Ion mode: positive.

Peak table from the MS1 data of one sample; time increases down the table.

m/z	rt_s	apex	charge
392.292	433	2.2e4	1
469.116	433	2.0e4	-
197.118	433	1.7e4	-
450.331	433	1.3e4	1
470.544	433	1.1e4	-
953.622	433	1.1e4	1
471.921	433	1.1e4	-
423.286	433	9.8e3	-
470.693	433	9.7e3	-
265.166	433	9.0e3	2
975.609	433	8.7e3	1
534.301	433	8.3e3	1
716.591	433	8.2e3	1
421.791	433	7.1e3	2
282.143	433	6.6e3	-
858.548	433	5.9e3	1
736.936	433	5.5e3	2
468.106	433	5.3e3	-
991.578	433	5.2e3	1
813.684	433	4.5e3	1
466.942	434	2.2e4	-
987.570	434	8.8e3	1
282.140	434	7.3e3	-
264.241	434	5.8e3	-
513.264	434	4.9e3	-
283.141	434	5.2e3	1
273.663	434	4.6e3	-
274.171	434	4.2e3	-
546.346	435	8.1e3	-
441.777	435	8.8e3	2
287.236	435	8.3e3	-
442.286	435	4.2e3	2
401.266	435	2.6e4	1
261.643	435	7.0e3	-
274.673	435	6.8e3	2
804.549	436	2.1e4	1
725.555	436	1.8e4	1
209.119	436	1.2e4	2
282.635	436	1.0e4	-
445.120	436	6.4e3	-
778.534	436	5.1e3	-
780.551	436	2.1e4	1
808.574	436	1.2e4	-
485.114	436	1.0e4	1
282.277	436	5.2e3	-
299.257	436	1.1e4	1
354.290	436	4.9e3	-
341.305	437	1.7e4	-
197.172	437	1.7e4	-
564.262	437	9.4e3	-
104.106	437	7.8e3	-
534.356	437	5.6e3	-
301.200	437	2.1e4	1
243.210	437	1.7e4	1
385.166	437	7.5e3	1
123.116	437	6.3e3	-
828.544	437	4.9e3	-
279.534	437	4.6e3	-
223.167	437	4.4e3	-
548.295	437	3.0e4	1
323.194	437	1.3e4	1
333.151	437	9.3e3	1
109.100	437	4.9e3	-
185.111	437	4.2e3	-
413.265	438	5.7e3	-
751.413	438	6.8e3	-
340.393	439	4.4e3	-
492.572	439	2.3e4	-
671.453	439	1.9e4	1
508.304	439	1.5e4	1
429.780	439	1.3e4	2
655.478	439	6.2e3	1
320.331	439	5.5e3	1
459.772	439	8.2e3	2
619.928	439	4.8e3	-
442.790	439	1.7e4	2
384.244	439	1.2e4	2
360.221	439	9.4e3	-
161.131	439	8.5e3	-
523.186	439	5.4e3	-
606.922	439	4.5e3	1
383.245	440	2.9e4	2
206.106	440	2.4e4	2
189.130	440	2.2e4	2
411.204	440	2.1e4	1
456.226	440	2.1e4	-
393.232	440	2.0e4	1
265.250	440	2.0e4	-
543.409	440	1.5e4	2
207.104	440	1.1e4	2
281.243	440	1.1e4	1
247.241	440	8.0e3	-
163.147	440	6.4e3	-
149.131	440	6.0e3	-
507.224	440	5.4e3	-
560.385	440	5.4e3	2
739.528	440	5.2e3	1
131.001	440	5.1e3	-
165.163	440	4.8e3	-
135.116	440	4.7e3	-
409.200	440	4.5e3	-
423.259	440	2.7e4	1
818.435	440	9.9e3	1
539.160	440	9.5e3	1
175.146	440	8.2e3	1
669.420	440	6.4e3	-
121.100	440	5.3e3	-
576.908	440	5.2e3	-
190.131	440	5.1e3	-
793.511	440	5.1e3	1
303.660	440	4.8e3	-
376.255	440	4.6e3	2
384.382	440	4.3e3	-
461.217	440	6.1e3	1
427.285	441	2.8e4	1
399.266	441	7.7e3	2
507.216	441	5.3e3	-
549.300	441	5.0e3	-
326.304	442	1.5e4	1
257.227	442	4.9e3	-
299.257	443	1.6e4	1
552.329	443	8.9e3	-
184.984	443	7.4e3	-
142.982	443	5.2e3	-
143.958	444	5.5e3	-
496.341	444	8.0e3	1
751.394	444	4.3e3	-
730.526	445	5.0e3	-
787.602	445	4.4e3	-
492.572	445	1.7e4	-
265.650	445	7.0e3	2
530.290	445	5.2e3	1
333.237	445	6.5e3	1
320.329	445	4.7e3	1
534.389	445	4.7e3	-
308.189	446	1.3e4	1
538.386	446	1.3e4	1
369.187	446	1.3e4	1
326.160	446	9.7e3	-
730.534	446	5.3e3	-
536.306	446	7.9e3	-
516.345	446	5.2e3	-
435.282	446	5.0e3	-
560.373	447	7.8e3	1
441.197	447	6.4e3	1
450.292	447	5.4e3	-
723.430	447	8.8e3	-
389.180	447	8.6e3	-
536.413	447	6.6e3	-
471.331	447	4.4e3	-
828.548	447	1.3e4	-
540.342	447	1.0e4	1
832.579	447	9.6e3	1
383.166	447	9.4e3	1
435.181	447	7.8e3	1
269.227	447	5.3e3	-
558.385	447	4.7e3	-
754.536	447	4.5e3	-
115.053	447	4.5e3	-
351.218	448	2.3e4	1
293.226	448	1.4e4	1
329.576	448	1.3e4	-
752.518	448	8.0e3	1
427.302	448	7.9e3	-
768.584	448	6.4e3	1
717.413	448	5.9e3	1
215.179	448	4.8e3	-
128.061	448	4.5e3	-
234.040	448	7.6e3	-
259.166	448	5.3e3	-
383.276	448	9.2e3	1
437.197	448	4.7e3	-
480.345	449	2.5e4	-
562.422	449	6.0e3	1
679.418	449	8.1e3	-
229.142	449	5.2e3	-
185.114	449	5.0e3	-
365.262	449	4.8e3	-
709.492	449	4.6e3	-
325.271	450	1.5e4	1
343.284	450	1.3e4	1
251.237	450	8.9e3	-
491.273	450	8.7e3	-
125.083	450	8.7e3	-
217.104	450	6.4e3	-
191.119	450	5.4e3	-
215.093	450	5.0e3	-
787.604	450	4.4e3	-
365.270	450	4.3e3	-
146.979	450	5.3e3	-
149.081	450	4.4e3	-
357.137	450	4.3e3	1
338.343	450	8.7e3	-
77.038	450	5.7e3	-
310.309	450	4.7e3	-
256.263	451	1.8e4	1
354.283	451	4.3e3	-
381.302	451	1.1e4	1
425.213	451	4.7e3	-
427.285	452	1.6e4	-
